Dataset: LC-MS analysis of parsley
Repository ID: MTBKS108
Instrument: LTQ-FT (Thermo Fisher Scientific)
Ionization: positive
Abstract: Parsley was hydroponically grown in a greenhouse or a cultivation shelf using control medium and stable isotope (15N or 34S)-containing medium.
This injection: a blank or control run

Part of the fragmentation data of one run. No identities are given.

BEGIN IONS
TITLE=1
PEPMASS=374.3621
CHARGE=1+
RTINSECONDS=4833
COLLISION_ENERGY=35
117.9236 2
122.0330 7
294.2779 2
326.3930 100
328.1250 1
338.3860 5
356.4339 56
357.1665 1
END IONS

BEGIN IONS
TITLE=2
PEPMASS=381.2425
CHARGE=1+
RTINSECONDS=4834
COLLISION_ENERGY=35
171.1185 4
262.0956 1
267.0742 1
323.3858 2
337.3665 1
339.9704 2
359.9956 1
362.3025 6
363.3195 100
364.2083 1
372.2837 2
END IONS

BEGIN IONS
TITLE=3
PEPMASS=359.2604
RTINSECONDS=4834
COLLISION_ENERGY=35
106.0927 3
151.0311 1
203.1097 1
230.9669 1
251.2749 11
253.2815 2
265.1824 8
283.2908 2
285.1824 1
299.8970 2
313.1649 2
314.2484 4
317.9106 1
323.2748 5
340.3991 58
341.2784 100
342.2178 2
349.9350 2
END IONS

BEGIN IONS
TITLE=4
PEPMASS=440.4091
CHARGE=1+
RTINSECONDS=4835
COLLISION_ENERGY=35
283.3120 19
300.2489 11
301.2849 2
340.3735 100
367.9184 2
384.3505 4
422.8156 3
END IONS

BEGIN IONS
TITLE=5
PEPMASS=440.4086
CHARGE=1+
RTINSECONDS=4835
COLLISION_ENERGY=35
184.1134 1
283.2834 23
300.2094 12
340.4086 100
366.3044 1
384.2929 5
422.2297 3
423.3084 1
430.7878 2
END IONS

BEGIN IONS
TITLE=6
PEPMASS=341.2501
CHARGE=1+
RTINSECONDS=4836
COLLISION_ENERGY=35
109.0945 2
110.1501 1
121.0601 3
121.9888 1
123.0877 2
132.9273 2
135.0374 5
142.9804 1
147.0379 2
149.0760 2
156.9903 1
161.0866 3
165.1843 1
169.0260 2
172.9408 2
175.1193 2
187.0311 1
189.0972 1
203.1087 1
217.1719 2
218.2167 2
231.1948 2
232.1840 1
245.3034 1
248.2716 3
305.3464 3
306.2084 2
313.3636 2
323.3104 62
324.3042 100
END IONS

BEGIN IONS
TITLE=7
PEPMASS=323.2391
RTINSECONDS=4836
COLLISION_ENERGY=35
105.1049 12
107.0223 8
109.0308 9
121.1238 10
130.9865 8
135.0895 19
143.0828 8
149.1003 11
153.1310 8
155.0870 9
163.1362 11
164.9897 8
169.0931 20
171.0224 11
181.0835 8
183.0917 18
185.0877 9
197.1804 17
205.1247 9
209.2384 8
211.0737 15
213.2452 11
235.1771 10
245.2558 21
247.2492 35
253.3006 10
263.2560 16
264.9893 8
267.3117 15
268.3218 9
277.2381 9
281.8845 10
287.2733 17
295.2523 15
305.2231 100
308.3003 24
END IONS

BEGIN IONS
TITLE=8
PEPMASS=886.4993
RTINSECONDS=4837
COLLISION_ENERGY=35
319.0615 5
372.8083 2
417.2944 6
447.1247 4
496.9100 3
501.3290 5
525.0789 7
526.5682 5
630.4991 7
681.6711 2
698.0903 5
709.1450 6
719.9786 5
741.4852 7
754.7479 7
755.7361 6
780.6505 6
796.1194 5
796.8221 7
797.5697 4
803.9419 6
821.8405 6
826.0844 17
835.4511 10
840.1000 3
844.0965 3
850.0706 3
857.9161 4
858.5966 4
859.3953 6
867.2413 5
868.4991 100
869.2676 88
869.9467 5
871.2410 2
880.2407 2
END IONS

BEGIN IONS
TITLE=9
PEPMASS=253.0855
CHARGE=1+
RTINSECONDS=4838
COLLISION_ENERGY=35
94.9633 2
105.0276 2
108.9595 2
123.0933 2
124.9891 2
129.0777 12
141.0287 2
150.9697 100
151.9717 9
153.1182 2
154.0892 4
155.0111 1
161.1382 1
165.1231 4
169.1317 2
175.1104 1
177.0685 4
179.0605 4
180.1733 1
183.0970 1
184.9410 2
195.0260 6
196.1556 4
197.2309 11
207.0617 2
210.9948 5
212.0323 3
217.1175 2
221.1367 1
225.2075 9
230.1838 2
232.1276 1
235.2669 23
238.0791 8
239.1408 4
251.1460 2
END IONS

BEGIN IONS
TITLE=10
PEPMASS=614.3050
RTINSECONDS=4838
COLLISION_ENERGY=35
195.8910 12
196.8826 9
207.2271 9
219.1446 7
262.2812 11
306.3083 12
341.0664 7
347.2079 27
365.2999 9
385.2777 14
400.3485 7
425.1473 17
442.6660 11
483.5031 20
484.5331 9
486.2844 9
495.0423 7
511.6990 18
514.3198 46
526.2505 7
531.5953 9
540.3134 7
555.1900 13
560.5667 12
568.1942 28
570.7394 8
572.7304 28
577.8901 29
578.6049 7
591.1157 16
595.8795 100
596.7038 70
597.4819 14
601.6682 27
602.5831 24
605.3234 8
END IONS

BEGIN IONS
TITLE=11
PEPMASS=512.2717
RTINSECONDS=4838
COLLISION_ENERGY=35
181.1611 11
248.8921 8
340.9756 10
342.6696 9
353.4043 12
354.3682 20
363.1134 10
368.7863 14
370.4478 9
390.7117 33
412.6613 9
419.4833 24
427.7325 11
429.5073 15
442.3580 10
452.3940 33
454.1749 17
459.3282 30
465.9746 8
466.7653 24
467.9961 37
469.3848 9
470.3736 9
475.3127 9
476.2299 13
477.4041 16
482.8748 32
483.8991 9
491.1836 14
492.3452 16
493.3350 17
494.2177 100
495.3720 47
500.1148 12
502.7751 18
510.0724 15
END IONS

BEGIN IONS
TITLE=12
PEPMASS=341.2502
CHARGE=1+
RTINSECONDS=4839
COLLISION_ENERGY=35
107.0813 2
109.1475 5
110.0563 1
120.9850 5
123.0950 1
125.0653 1
132.9927 2
135.0527 6
136.0776 1
143.0707 2
146.9861 2
148.0539 1
149.0484 4
150.1638 2
151.1838 1
156.9610 1
159.1468 2
161.0789 4
162.0215 1
162.9795 2
172.9925 2
175.1564 4
177.1550 2
189.0909 3
203.0800 3
217.2268 2
231.2498 2
248.2897 3
296.2389 2
299.0561 1
300.1712 2
300.9727 2
305.1737 3
306.3452 4
323.2422 87
324.2888 100
END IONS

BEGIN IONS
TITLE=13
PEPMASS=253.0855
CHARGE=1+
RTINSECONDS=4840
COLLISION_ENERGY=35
97.0687 2
99.0369 1
103.0832 4
105.1354 2
108.9785 2
122.9938 2
128.9453 11
137.0683 1
141.0987 2
149.0885 4
150.9799 100
152.0659 6
153.1246 3
161.0879 2
165.0664 2
167.0876 6
175.0524 2
177.1215 3
180.8601 2
182.1823 2
185.2372 3
193.1699 2
195.0135 5
196.1463 2
197.1977 13
209.1186 2
211.1418 6
211.9751 3
217.1596 6
224.0912 2
225.1088 12
226.0327 3
235.2240 18
238.0094 23
239.0398 4
251.1012 2
END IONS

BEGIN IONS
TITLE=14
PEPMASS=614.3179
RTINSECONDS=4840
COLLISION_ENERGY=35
218.9283 15
228.2150 10
249.0887 8
251.1220 12
293.3588 12
336.8575 9
349.3319 8
381.6816 11
399.2731 11
441.3942 20
481.2929 20
483.1719 11
486.8185 13
493.9304 8
498.4255 9
510.5139 20
515.2303 16
521.4733 8
530.5023 14
533.3824 32
538.2651 9
553.5188 14
556.4130 9
567.9497 47
568.6740 18
570.5092 22
572.7560 28
575.5367 10
577.6086 28
586.1938 12
591.3227 25
595.3754 100
596.0162 63
596.6960 65
597.4431 40
605.3032 12
END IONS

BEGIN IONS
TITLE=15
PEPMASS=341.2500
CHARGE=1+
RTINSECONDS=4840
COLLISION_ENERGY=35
106.9178 2
121.1081 3
123.1572 2
135.1098 6
136.1476 1
147.0364 2
149.1561 3
161.0337 3
163.1914 2
169.0416 2
173.0734 2
175.1985 2
175.9193 1
187.1695 2
203.2433 3
215.2033 1
217.1557 2
231.1655 2
245.2715 2
247.3022 6
248.2803 4
284.1493 1
285.3185 2
299.3046 3
300.6903 5
305.2039 3
306.2512 3
313.7654 1
321.1205 1
323.2886 88
324.3192 100
END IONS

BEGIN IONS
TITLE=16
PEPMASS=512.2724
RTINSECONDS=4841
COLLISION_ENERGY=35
165.0711 23
219.1737 12
224.9611 16
240.2685 13
253.2244 14
253.8852 9
282.3423 36
289.8540 13
293.2325 16
314.2255 10
342.4092 11
353.2936 22
354.3038 15
356.2313 31
383.2279 39
391.0626 27
410.8333 12
412.3211 20
437.3982 9
443.2656 9
463.3846 24
466.0833 33
467.2783 13
468.7077 20
471.0403 62
472.8149 18
475.6865 15
476.4577 18
479.9425 10
480.9563 21
484.7534 24
486.2630 44
493.5054 75
494.3752 100
495.3151 22
503.1053 27
END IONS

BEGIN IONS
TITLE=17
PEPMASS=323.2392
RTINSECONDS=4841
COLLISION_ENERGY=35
105.0272 14
107.0177 7
121.1184 21
128.9572 10
135.1110 24
139.0963 9
143.0150 14
145.1875 6
149.1027 19
155.0830 9
157.0791 7
161.0930 9
167.0662 6
169.1148 11
171.1677 7
183.1084 18
185.1664 8
195.2258 7
197.1870 13
207.1652 7
209.2303 8
219.0582 6
227.0417 13
235.1961 8
238.9618 6
245.1703 31
247.1154 41
261.3125 8
265.1200 16
277.1935 15
281.2500 14
287.1979 9
295.3011 7
305.2557 100
306.1305 9
308.2701 12
END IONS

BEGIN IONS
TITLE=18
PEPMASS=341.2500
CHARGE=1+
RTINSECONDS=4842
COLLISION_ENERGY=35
107.0728 1
109.0997 2
121.1093 4
123.0426 1
133.1018 1
135.0251 4
147.0740 2
149.1683 2
157.0477 1
161.0022 2
173.1507 1
175.0638 1
189.1704 1
203.1635 1
217.0855 2
231.0749 3
245.2643 2
247.2896 5
299.1935 1
305.2746 2
323.2753 100
END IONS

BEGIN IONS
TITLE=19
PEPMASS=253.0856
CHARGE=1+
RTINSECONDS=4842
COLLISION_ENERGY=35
99.1198 3
113.0824 2
119.0837 2
121.1005 2
123.1174 4
127.1434 2
128.9670 14
135.1429 3
141.0857 2
150.9895 100
152.0683 7
153.1935 2
155.0876 4
159.8913 2
167.1990 5
169.1291 13
177.0452 7
179.0934 3
181.1912 3
183.1284 3
185.0188 2
189.0825 2
191.2054 4
195.1810 3
197.1254 9
198.0865 3
207.2095 7
208.9705 2
211.0496 4
212.0078 5
217.2395 7
225.0666 23
235.0700 30
237.0820 3
238.1150 20
239.1372 3
END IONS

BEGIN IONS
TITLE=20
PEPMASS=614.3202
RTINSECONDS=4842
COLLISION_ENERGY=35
224.0905 14
233.0144 10
301.3035 13
353.2502 11
384.7186 9
385.3605 9
395.3892 18
397.3305 20
400.2275 12
411.2307 49
423.2058 11
447.4255 19
480.9852 10
508.9022 39
509.5145 21
518.7603 17
526.5906 25
527.2244 19
543.5598 10
553.1451 18
554.2960 26
563.7292 43
567.8572 63
568.4600 18
569.2232 20
572.9313 28
578.5674 17
581.2484 11
584.6304 16
586.1895 23
590.7674 15
595.4288 29
596.3553 100
597.0967 19
598.6974 12
605.4514 17
END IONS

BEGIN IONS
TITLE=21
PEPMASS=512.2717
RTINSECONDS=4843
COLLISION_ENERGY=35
242.0224 4
267.2958 5
271.3011 9
293.3275 4
294.2812 11
310.3091 9
337.8267 18
389.2281 7
393.3190 5
396.2515 4
406.2412 7
415.0477 9
420.1227 6
423.2245 6
424.4515 9
435.9175 8
438.3210 4
452.1233 12
453.1348 4
453.9854 5
466.5163 12
468.4805 7
469.4171 4
470.8655 14
473.9639 5
476.2210 10
477.1335 4
489.1740 4
491.1152 16
493.4972 49
494.4112 100
495.2352 11
499.8890 12
501.3600 7
502.5087 9
503.4069 8
END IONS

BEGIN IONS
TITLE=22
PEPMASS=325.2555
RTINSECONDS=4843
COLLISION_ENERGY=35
95.0105 3
111.0551 2
116.9010 1
121.0656 1
123.0237 3
135.0756 2
143.1112 2
147.0483 1
150.8901 2
157.0953 3
171.0934 5
183.0633 3
185.1217 3
193.1205 1
195.2225 2
209.1763 1
211.1729 2
212.0438 3
213.1084 2
223.0777 1
225.1687 2
229.1489 2
241.2502 1
249.3139 2
251.0715 1
255.0400 1
267.1745 2
268.1692 27
269.1692 100
279.1782 2
283.1979 2
284.0263 3
289.1071 3
307.2407 36
309.1245 1
325.2520 1
END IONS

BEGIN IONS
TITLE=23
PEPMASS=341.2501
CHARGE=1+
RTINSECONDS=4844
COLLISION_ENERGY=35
107.0887 1
109.0660 2
121.1313 4
135.0683 5
143.0647 1
146.9705 2
149.1121 2
151.0594 1
160.9063 2
163.0677 1
175.0890 1
203.2140 1
217.2125 2
231.1859 1
245.2151 1
247.2924 5
283.2986 1
299.3581 2
305.2443 2
312.7416 1
323.2677 100
END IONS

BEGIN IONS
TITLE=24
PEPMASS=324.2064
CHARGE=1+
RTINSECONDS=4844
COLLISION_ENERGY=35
212.1049 3
268.1781 100
306.2684 1
END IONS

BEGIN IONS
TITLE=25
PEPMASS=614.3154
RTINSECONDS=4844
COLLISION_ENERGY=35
243.0078 13
261.1639 23
300.3420 12
310.9186 12
327.3931 9
382.0427 12
383.3746 16
384.3337 10
386.0085 15
415.4563 17
422.4901 9
425.3463 18
427.2597 23
520.9573 9
522.2921 16
523.7117 15
525.3430 10
533.1220 14
539.5149 27
549.9975 14
553.6098 9
560.0341 21
567.2090 36
568.3539 29
570.5773 37
572.6660 10
578.5696 14
579.6131 12
581.7974 41
582.8062 38
584.5942 19
594.1871 20
595.4399 100
596.2289 84
597.0410 45
611.2806 18
END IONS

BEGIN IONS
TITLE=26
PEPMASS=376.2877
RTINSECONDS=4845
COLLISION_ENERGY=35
110.8967 3
118.1389 3
121.9814 3
123.0353 6
126.0765 2
159.1147 3
181.0316 4
188.9206 3
190.1625 4
196.2339 3
201.1310 3
226.0910 2
246.2584 5
263.3069 4
268.1216 2
270.9610 4
271.9514 3
274.1003 3
294.1233 2
326.2204 9
327.3955 100
328.6976 12
331.9129 2
332.9636 8
335.2415 11
339.3786 4
340.0693 3
341.2862 23
343.8394 3
347.7659 9
348.4109 6
349.3630 2
354.1394 3
357.6614 55
364.2782 7
366.9044 16
END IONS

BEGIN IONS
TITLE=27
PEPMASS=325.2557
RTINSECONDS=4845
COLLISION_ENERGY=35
95.0311 2
109.0082 2
116.9472 2
123.0101 1
125.0822 1
135.1783 2
141.0344 1
143.0047 2
144.9287 1
156.9400 2
169.0731 1
170.9681 3
172.9945 3
181.0608 1
185.0438 3
195.0359 1
197.0357 1
199.2117 2
209.1879 1
211.1689 3
213.1308 4
219.1507 2
223.1747 2
243.1889 2
247.2823 9
249.2294 2
251.0384 2
253.2025 2
255.3033 1
267.1836 3
268.1798 27
269.1809 100
279.2432 2
289.0699 1
297.2067 1
307.2646 31
END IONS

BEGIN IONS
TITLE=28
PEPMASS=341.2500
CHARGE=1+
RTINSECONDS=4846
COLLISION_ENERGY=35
107.0576 1
109.0273 2
120.9992 3
135.1302 4
147.0551 2
149.0948 2
161.1031 2
163.1804 1
173.0937 1
174.9875 1
187.1336 1
203.1255 1
217.1871 2
231.2413 1
245.2804 1
247.2871 5
283.2362 1
299.2593 1
305.2632 3
323.2631 100
END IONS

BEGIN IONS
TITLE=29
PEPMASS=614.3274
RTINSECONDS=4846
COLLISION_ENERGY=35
223.1747 12
291.9471 16
313.0028 25
325.2849 16
363.2956 11
366.0294 17
380.2319 20
389.2067 10
395.4573 16
396.3895 20
411.3491 17
414.0193 24
425.3397 10
426.4561 19
427.3840 25
457.8258 22
494.3159 17
497.4019 34
508.3220 14
514.3017 15
525.4047 17
526.3490 12
527.4144 16
541.3044 27
541.9621 11
552.8226 19
556.7029 33
567.4418 17
570.5550 82
573.0826 19
579.0566 28
591.1918 29
595.2620 91
596.3730 100
597.4472 28
606.5752 26
END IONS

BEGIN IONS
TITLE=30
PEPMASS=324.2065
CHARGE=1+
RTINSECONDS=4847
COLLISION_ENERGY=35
212.1436 4
268.1245 100
306.2737 1
END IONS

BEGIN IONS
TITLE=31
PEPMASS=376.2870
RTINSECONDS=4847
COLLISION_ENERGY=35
111.0938 5
153.0375 15
157.1090 8
193.2491 10
194.9385 13
197.1532 7
240.1524 13
242.9029 11
262.3002 5
265.0121 9
271.2897 6
272.1819 10
287.1281 11
292.0070 9
299.2358 6
300.8649 17
302.8853 5
314.3394 9
316.2344 5
317.9647 6
328.3881 18
330.0552 9
331.2381 8
334.2291 18
335.0672 21
340.2010 12
341.1077 75
357.3710 57
358.0359 100
358.8017 35
359.6858 11
361.3757 22
362.6857 21
363.8053 9
364.8255 20
366.7981 10
END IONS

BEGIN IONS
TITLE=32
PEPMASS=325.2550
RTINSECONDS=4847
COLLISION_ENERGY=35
95.0132 2
109.0895 2
121.1035 1
125.0355 2
131.0697 2
137.0173 2
143.0490 2
145.0000 3
149.0714 2
153.1517 1
155.0973 2
157.1562 3
163.1281 2
169.0905 2
171.0676 6
182.9955 2
185.0237 2
195.0685 2
197.1069 1
199.1990 1
207.1517 2
211.0701 3
212.1407 1
213.1624 4
219.2127 2
229.0947 2
247.2981 8
249.2500 2
265.2447 2
267.0928 3
269.1726 100
279.2107 1
281.1658 2
293.1412 1
297.2234 1
307.2307 37
END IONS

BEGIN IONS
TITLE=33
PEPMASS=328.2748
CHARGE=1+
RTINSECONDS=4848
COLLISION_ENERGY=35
94.8919 2
117.0124 2
129.0445 4
130.1362 3
142.9364 1
144.0080 2
151.1414 1
155.0184 2
156.2024 3
172.1311 2
183.1348 1
184.1291 1
185.0964 1
199.1118 1
199.9900 1
213.1655 2
214.1203 4
216.0548 1
217.0355 1
228.2503 4
232.0158 1
233.9951 1
241.2387 2
246.0938 1
249.3034 4
268.3155 1
282.3091 7
286.2917 4
287.1678 2
292.3549 6
299.1371 2
300.3077 3
304.9487 2
309.2672 12
310.2712 100
311.2380 2
END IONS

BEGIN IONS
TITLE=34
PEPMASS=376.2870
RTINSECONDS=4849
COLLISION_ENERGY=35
117.9637 4
132.8676 9
150.8254 4
153.0330 7
164.9539 12
174.0822 7
184.1979 13
187.0427 4
199.2367 6
209.1124 6
209.9770 11
211.0785 10
225.1058 14
229.1861 5
249.1525 6
272.1794 8
282.1603 5
293.0481 12
296.3342 8
300.0839 30
301.0611 5
304.6754 7
313.3359 39
314.1892 20
315.7516 7
318.3850 14
322.1659 6
324.9295 24
334.8676 43
340.2812 46
341.1747 70
357.2894 100
359.2511 35
364.1429 12
367.2383 30
368.3329 16
END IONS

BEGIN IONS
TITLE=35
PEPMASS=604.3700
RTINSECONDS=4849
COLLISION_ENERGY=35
279.9698 4
312.2344 7
315.2112 6
335.1189 12
335.8536 4
381.2465 10
397.3495 10
399.3601 42
415.4597 4
419.4742 4
430.1494 6
492.9326 4
499.5494 4
503.4349 5
515.6141 14
531.2495 6
541.4332 4
545.6594 7
550.8655 12
551.4994 25
552.7284 5
557.5336 7
558.9366 12
559.6760 4
563.1730 10
568.3729 9
569.3749 100
573.0419 7
576.8348 5
581.7330 11
583.4460 6
585.6144 16
586.7398 40
587.4669 60
589.4636 6
595.3604 17
END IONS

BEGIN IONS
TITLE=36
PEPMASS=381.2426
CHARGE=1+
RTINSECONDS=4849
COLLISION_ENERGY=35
171.0944 1
227.2840 2
298.9710 1
323.2870 2
339.2466 1
340.8905 4
354.3941 1
363.3083 100
364.2775 35
365.3219 2
END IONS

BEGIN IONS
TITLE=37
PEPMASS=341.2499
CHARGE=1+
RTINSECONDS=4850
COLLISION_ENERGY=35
121.0613 1
123.0145 2
135.1099 2
159.1040 1
247.2574 2
307.3738 6
315.2946 2
325.2756 100
334.3023 1
END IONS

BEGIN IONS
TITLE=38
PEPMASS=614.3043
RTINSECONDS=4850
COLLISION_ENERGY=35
265.1552 13
265.8713 9
351.2722 8
381.2440 36
384.2800 11
390.3672 7
403.1472 8
421.9924 20
439.2676 8
440.2061 13
441.3285 8
472.6588 9
484.2271 8
493.1543 10
509.4492 21
513.1682 9
525.4613 10
535.5612 11
539.4501 30
547.3322 7
550.3361 24
551.4150 9
553.3641 8
554.5374 25
567.6100 26
568.5359 29
571.9067 9
572.6550 20
577.5156 24
578.4906 21
586.8525 8
590.6628 15
595.3912 100
596.1071 68
597.0610 37
610.5144 10
END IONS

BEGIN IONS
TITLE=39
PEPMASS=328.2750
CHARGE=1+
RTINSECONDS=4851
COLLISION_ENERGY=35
97.0087 3
98.0587 2
111.0030 2
123.0638 1
126.1582 2
127.1218 1
128.9776 3
130.0134 2
130.8594 2
143.1055 4
144.1450 2
145.1259 1
156.1137 2
165.1166 2
186.2342 2
192.9067 1
199.0728 2
200.2196 2
213.2591 3
214.1325 4
227.0443 2
228.0728 4
248.8715 2
250.2590 6
251.2601 2
268.2149 2
282.2136 7
286.3416 1
287.3000 4
299.3743 4
300.3389 2
305.7268 2
309.2539 19
310.2491 100
310.9473 3
319.2146 1
END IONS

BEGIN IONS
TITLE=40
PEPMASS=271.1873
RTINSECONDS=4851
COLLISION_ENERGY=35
88.9994 2
96.9864 1
121.0069 3
123.1333 5
130.1030 1
131.0785 1
132.9368 3
135.0667 1
146.9874 8
151.0976 2
155.0830 6
157.0169 2
160.9613 1
165.0662 8
168.8868 5
171.1959 8
173.1399 2
175.1332 4
177.2234 2
179.1936 4
185.1448 2
186.8176 3
193.1998 8
197.0594 10
208.9460 5
211.1127 2
212.1558 3
213.9245 1
225.0582 12
227.0543 2
235.2695 2
240.2843 1
243.2257 10
249.2419 2
253.2167 100
256.1516 3
END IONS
